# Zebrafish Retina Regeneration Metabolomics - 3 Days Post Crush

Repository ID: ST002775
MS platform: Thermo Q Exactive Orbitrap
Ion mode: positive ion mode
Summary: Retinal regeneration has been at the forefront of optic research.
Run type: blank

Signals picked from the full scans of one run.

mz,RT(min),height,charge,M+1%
200.859,4.62,4.2e4,-,-
128.082,4.62,3.9e4,-,-
316.776,4.62,3.6e4,-,-
372.738,4.62,3.0e4,-,-
227.164,4.62,2.6e4,-,-
308.762,4.63,5.5e4,-,-
156.984,4.63,4.7e4,-,-
322.739,4.63,2.9e4,-,-
384.691,4.63,2.6e4,-,-
324.736,4.65,4.3e4,-,-
168.147,4.65,3.3e4,-,-
198.010,4.65,2.8e4,-,-
312.782,4.67,3.3e4,-,-
382.694,4.67,3.1e4,-,-
366.721,4.67,3.0e4,-,-
368.718,4.67,2.6e4,-,-
160.181,4.67,2.6e4,-,-
463.145,4.67,2.3e4,-,-
143.070,4.67,2.2e4,-,-
81.045,4.67,2.0e4,-,-
112.112,4.69,4.3e4,-,-
252.801,4.69,4.0e4,-,-
310.759,4.69,3.8e4,-,-
132.984,4.69,2.8e4,-,-
156.877,4.70,4.2e4,-,-
306.765,4.70,3.4e4,-,-
126.101,4.72,5.1e4,-,-
293.196,4.72,2.1e4,-,-
168.961,4.72,1.9e4,-,-
104.024,4.74,3.3e4,-,-
203.223,4.74,3.0e4,-,-
164.920,4.74,2.6e4,-,-
251.200,4.74,2.3e4,-,-
214.943,4.77,2.6e4,-,-
280.175,4.77,2.2e4,-,-
402.233,4.77,2.1e4,-,-
291.253,4.77,2.0e4,-,-
117.955,4.79,3.4e4,-,-
194.842,4.79,3.1e4,-,-
326.733,4.79,2.8e4,-,-
358.207,4.79,2.4e4,-,-
219.941,4.79,2.3e4,-,-
99.044,4.79,2.2e4,-,-
253.216,4.79,2.1e4,-,-
314.181,4.81,3.9e4,-,-
266.778,4.81,2.9e4,-,-
130.123,4.81,2.2e4,-,-
109.076,4.81,2.1e4,-,-
206.822,4.83,2.6e4,-,-
214.253,4.83,2.2e4,-,-
118.142,4.83,2.1e4,-,-
283.175,4.83,2.1e4,-,-
134.887,4.84,5.1e4,-,-
108.045,4.86,2.5e4,-,-
165.127,4.86,2.3e4,-,-
320.316,4.88,2.4e4,-,-
196.154,4.90,3.2e4,-,-
217.112,4.90,3.2e4,-,-
306.272,4.90,2.2e4,-,-
284.331,4.90,2.0e4,-,-
242.284,4.91,2.0e4,-,-
160.097,4.91,1.9e4,-,-
109.065,4.91,1.8e4,-,-
143.070,4.93,2.6e4,-,-
144.158,4.93,2.4e4,-,-
202.180,4.93,1.9e4,-,-
436.342,4.95,3.5e4,-,-
324.217,4.95,3.4e4,-,-
183.080,4.95,2.7e4,-,-
205.159,4.95,2.0e4,-,-
163.096,4.95,1.8e4,-,-
210.134,4.97,3.0e4,-,-
86.097,4.97,2.8e4,-,-
159.102,4.97,2.4e4,-,-
270.924,4.97,2.4e4,-,-
103.039,4.97,2.3e4,-,-
84.045,4.97,2.1e4,-,-
244.920,5.00,4.1e4,-,-
80.050,5.00,2.4e4,-,-
213.149,5.00,2.4e4,-,-
139.915,5.00,2.2e4,-,-
327.078,5.00,1.8e4,-,-
253.128,5.02,4.9e4,-,-
128.144,5.02,3.1e4,-,-
270.155,5.02,3.0e4,-,-
267.936,5.02,2.2e4,-,-
147.984,5.02,2.1e4,-,-
222.994,5.04,4.4e4,-,-
293.196,5.04,2.3e4,-,-
196.878,5.04,2.1e4,-,-
358.201,5.05,5.5e4,-,-
113.964,5.05,2.7e4,-,-
164.008,5.05,2.6e4,-,-
200.972,5.05,2.5e4,-,-
177.958,5.05,2.2e4,-,-
304.284,5.05,1.9e4,-,-
131.930,5.07,5.1e4,-,-
226.910,5.07,3.6e4,-,-
174.112,5.07,2.6e4,-,-
142.026,5.07,2.3e4,-,-
142.086,5.07,2.2e4,-,-
124.039,5.07,2.1e4,-,-
212.201,5.07,1.8e4,-,-
132.150,5.09,5.0e4,-,-
131.162,5.09,2.2e4,-,-
91.095,5.09,2.2e4,-,-
103.131,5.09,2.0e4,-,-
211.133,5.09,1.9e4,-,-
108.074,5.09,1.9e4,-,-
165.127,5.09,1.9e4,-,-
217.103,5.11,3.4e4,-,-
304.931,5.11,2.7e4,-,-
174.957,5.11,2.7e4,-,-
89.080,5.11,2.0e4,-,-
98.072,5.11,2.0e4,-,-
208.039,5.12,5.5e4,-,-
308.279,5.12,1.8e4,-,-
208.944,5.14,3.9e4,-,-
224.149,5.14,2.2e4,-,-
144.915,5.16,2.6e4,-,-
200.877,5.18,4.0e4,-,-
306.300,5.18,3.7e4,-,-
361.811,5.18,2.7e4,-,-
202.874,5.18,2.5e4,-,-
363.808,5.18,2.4e4,-,-
110.072,5.19,4.0e4,-,-
258.818,5.19,2.5e4,-,-
142.086,5.19,2.3e4,-,-
164.921,5.19,2.0e4,-,-
75.100,5.21,5.5e4,-,-
183.945,5.21,4.5e4,-,-
165.925,5.21,2.8e4,-,-
124.938,5.21,2.1e4,-,-
205.159,5.21,1.8e4,-,-
200.049,5.23,4.2e4,-,-
128.951,5.23,2.6e4,-,-
223.884,5.23,2.1e4,-,-
257.099,5.25,2.9e4,-,-
254.949,5.25,2.8e4,-,-
245.186,5.25,2.7e4,-,-
210.906,5.26,3.8e4,-,-
143.959,5.26,3.6e4,-,-
91.095,5.26,2.3e4,-,-
195.102,5.26,1.8e4,-,-
340.873,5.28,2.2e4,-,-
421.823,5.30,3.3e4,-,-
173.201,5.30,2.9e4,-,-
142.097,5.30,2.4e4,-,-
163.096,5.30,2.3e4,-,-
256.175,5.30,1.8e4,-,-
209.102,5.31,5.5e4,-,-
101.116,5.31,3.4e4,-,-
217.112,5.31,2.7e4,-,-
186.149,5.31,2.5e4,-,-
251.164,5.31,2.2e4,-,-
118.142,5.31,2.2e4,-,-
218.936,5.35,2.7e4,-,-
268.864,5.35,2.1e4,-,-
208.891,5.37,4.5e4,-,-
338.859,5.37,2.6e4,-,-
157.134,5.37,2.4e4,-,-
110.060,5.37,2.4e4,-,-
242.284,5.37,1.9e4,-,-
280.890,5.38,3.1e4,-,-
302.939,5.38,2.7e4,-,-
414.839,5.38,2.0e4,-,-
222.868,5.40,2.8e4,-,-
294.877,5.42,3.5e4,-,-
214.253,5.42,2.0e4,-,-
227.164,5.44,2.2e4,-,-
217.113,5.45,3.0e4,-,-
331.892,5.45,2.9e4,-,-
234.894,5.45,2.3e4,-,-
294.867,5.45,2.2e4,-,-
139.049,5.45,1.7e4,-,-
98.097,5.47,3.8e4,-,-
217.103,5.47,3.0e4,-,-
120.048,5.49,2.3e4,-,-
201.148,5.49,1.8e4,-,-
184.986,5.51,4.9e4,-,-
158.961,5.51,4.3e4,-,-
338.870,5.51,3.5e4,-,-
183.080,5.51,2.0e4,-,-
177.127,5.51,2.0e4,-,-
356.880,5.52,3.1e4,-,-
378.862,5.52,3.1e4,-,-
212.939,5.52,2.4e4,-,-
224.149,5.52,2.0e4,-,-
336.861,5.54,5.1e4,-,-
371.840,5.54,3.5e4,-,-
279.902,5.56,2.8e4,-,-
446.850,5.56,2.2e4,-,-
238.907,5.56,2.1e4,-,-
229.143,5.56,2.0e4,-,-
126.101,5.58,3.7e4,-,-
148.935,5.58,2.2e4,-,-
353.874,5.59,5.6e4,-,-
346.890,5.59,5.4e4,-,-
170.958,5.59,3.6e4,-,-
506.816,5.59,2.6e4,-,-
